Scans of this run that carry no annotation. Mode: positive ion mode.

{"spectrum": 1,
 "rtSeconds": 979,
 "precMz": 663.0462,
 "mzs": [607.3302, 233.1756, 650.9874, 551.2709, 399.6814, 496.2792, 650.7488, 650.4001, 291.1448, 495.2635, 367.2309, 251.1117, 420.3064, 552.1784, 621.4868, 482.8485, 315.7733, 425.2294, 464.9627, 386.7572, 389.1746],
 "intensities": [100, 65, 51, 51, 37, 33, 27, 25, 25, 24, 23, 20, 19, 18, 18, 17, 16, 16, 14, 13, 13]}

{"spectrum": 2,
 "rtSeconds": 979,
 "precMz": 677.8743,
 "mzs": [665.9705, 665.3975, 233.1809, 616.2658, 218.9011, 599.2211, 232.9268, 299.2737, 511.1783, 600.3593, 505.2465, 598.2111, 657.2808, 621.3472, 469.3207, 563.1512, 415.6530, 309.2042, 452.6876, 355.0234, 447.3398, 349.1518],
 "intensities": [100, 100, 97, 79, 72, 67, 60, 57, 53, 53, 48, 48, 44, 44, 44, 44, 43, 43, 42, 42, 40, 39]}

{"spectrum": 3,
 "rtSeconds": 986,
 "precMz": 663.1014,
 "mzs": [607.3137, 551.3101, 233.0827, 651.3247, 495.2093, 552.3239, 569.1986, 291.1432, 614.3210, 599.3893, 621.3510, 500.3547, 290.7922, 329.2299, 349.2025, 650.8398, 415.3864, 505.2530, 270.3275, 608.4257, 424.2243, 483.1895],
 "intensities": [100, 79, 55, 49, 38, 31, 24, 19, 18, 18, 18, 14, 14, 14, 13, 13, 13, 13, 12, 12, 12, 12]}

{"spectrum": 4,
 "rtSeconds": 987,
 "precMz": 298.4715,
 "mzs": [147.0541, 175.1156, 280.2742, 112.1329, 197.2094, 199.0531, 281.1594, 170.1463, 179.0844, 282.0840, 280.0840, 219.1157, 192.0531, 252.8506, 216.0846, 202.8654, 244.9601, 139.1151, 266.1460, 278.3026, 202.0787, 181.1111],
 "intensities": [100, 62, 50, 44, 43, 37, 29, 28, 24, 24, 24, 20, 20, 16, 15, 13, 11, 10, 10, 8, 4, 3]}

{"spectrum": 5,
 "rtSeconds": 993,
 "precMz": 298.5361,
 "mzs": [279.1078, 281.1659, 262.8363, 234.8673, 263.1351, 202.1470, 194.9280, 280.2433, 133.0846, 128.1467, 271.3029, 191.0842, 261.1467, 146.9898, 188.1298, 262.2397, 253.0696, 153.0221, 209.0831, 254.2736, 239.1257, 255.2714],
 "intensities": [100, 98, 81, 66, 65, 39, 37, 33, 31, 30, 29, 29, 25, 23, 21, 21, 21, 20, 20, 18, 18, 17]}

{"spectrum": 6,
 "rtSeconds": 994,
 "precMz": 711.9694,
 "mzs": [233.1430, 291.0822, 407.2155, 557.3806, 571.2914, 622.2368, 674.4380, 469.3294, 687.3738, 657.3776, 664.3749, 635.1694, 599.2908, 644.3479, 517.4912, 679.3727, 409.6895, 688.3897, 430.2726, 530.3276, 642.4323],
 "intensities": [100, 83, 55, 50, 46, 45, 41, 40, 38, 38, 35, 35, 34, 33, 32, 29, 29, 29, 28, 28, 27]}

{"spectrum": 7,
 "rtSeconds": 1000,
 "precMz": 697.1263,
 "mzs": [233.1396, 681.2058, 291.1502, 406.9696, 563.3539, 425.2728, 483.2886, 527.3016, 540.5927, 446.8061, 486.2833, 541.7784, 505.3582, 665.4330, 684.8229, 465.1887, 674.4175, 469.1568, 311.2056, 657.2107, 411.3314],
 "intensities": [100, 51, 46, 46, 38, 37, 36, 34, 34, 31, 30, 30, 28, 28, 26, 26, 25, 24, 24, 23, 23]}

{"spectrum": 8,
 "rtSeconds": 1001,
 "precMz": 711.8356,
 "mzs": [664.3984, 291.1921, 709.4857, 607.2834, 665.4572, 474.7970, 233.1670, 447.2481, 699.7612, 693.3563, 349.0948, 700.2651, 608.4789, 687.0906, 436.9441, 646.4396, 534.3483, 693.8420, 309.0235, 534.7552, 308.1027, 444.1468],
 "intensities": [100, 64, 55, 49, 41, 40, 40, 39, 39, 36, 34, 33, 33, 32, 31, 30, 28, 28, 28, 27, 27, 27]}

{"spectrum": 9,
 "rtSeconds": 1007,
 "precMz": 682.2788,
 "mzs": [233.1793, 541.2817, 473.7939, 232.8788, 616.1340, 309.2034, 291.1272, 349.0166, 563.2706, 444.7662, 407.2852, 666.5535, 621.2965, 540.3673, 367.2411, 464.0317, 404.7095, 334.6990, 465.1062, 670.9269, 656.3229, 406.9237],
 "intensities": [100, 91, 90, 66, 64, 64, 63, 59, 54, 50, 49, 45, 43, 43, 42, 42, 42, 41, 41, 40, 39, 39]}

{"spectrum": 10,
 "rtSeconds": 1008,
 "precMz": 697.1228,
 "mzs": [233.0994, 569.0854, 684.5878, 425.1904, 674.3889, 408.7420, 681.4003, 447.2739, 505.2413, 571.8038, 446.5224, 606.3345, 563.3544, 600.2614, 406.2415, 426.2283, 658.3600, 270.1446, 407.3002, 669.9448, 291.0797, 607.0900],
 "intensities": [100, 50, 34, 33, 33, 33, 29, 28, 25, 23, 23, 23, 23, 22, 21, 20, 20, 20, 19, 19, 19, 19]}

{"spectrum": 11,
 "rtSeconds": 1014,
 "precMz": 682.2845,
 "mzs": [233.1738, 291.0838, 670.4885, 426.2719, 679.4377, 502.4411, 598.2264, 657.4135, 301.0361, 473.6675, 674.3869, 523.1991, 482.7861, 465.2520, 599.3516, 669.8967, 444.7330, 453.0602, 560.5926, 614.2433, 673.3843, 483.2583],
 "intensities": [100, 71, 68, 68, 67, 65, 62, 56, 52, 51, 51, 50, 47, 46, 46, 44, 44, 43, 43, 40, 39, 39]}

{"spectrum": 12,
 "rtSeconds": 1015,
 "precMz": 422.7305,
 "mzs": [336.2582, 337.2679, 405.3129, 322.2403, 148.1239, 351.2932, 407.2764, 350.2333, 239.0803, 134.1288, 365.2284, 162.1229, 406.3253, 364.2802, 323.3168, 338.1432, 297.1275],
 "intensities": [100, 33, 20, 15, 12, 11, 9, 9, 7, 6, 4, 4, 3, 3, 2, 2, 2]}

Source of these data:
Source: Fungi
Acquired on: amaZon X
Preparation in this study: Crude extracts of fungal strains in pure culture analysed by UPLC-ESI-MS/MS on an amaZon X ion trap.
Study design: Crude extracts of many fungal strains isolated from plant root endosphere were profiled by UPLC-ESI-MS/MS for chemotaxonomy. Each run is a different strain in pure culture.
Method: UPLC-ESI-MS/MS, amaZon X
Material: crude extract of pure fungal culture
Setting: root endosphere isolate
Dataset: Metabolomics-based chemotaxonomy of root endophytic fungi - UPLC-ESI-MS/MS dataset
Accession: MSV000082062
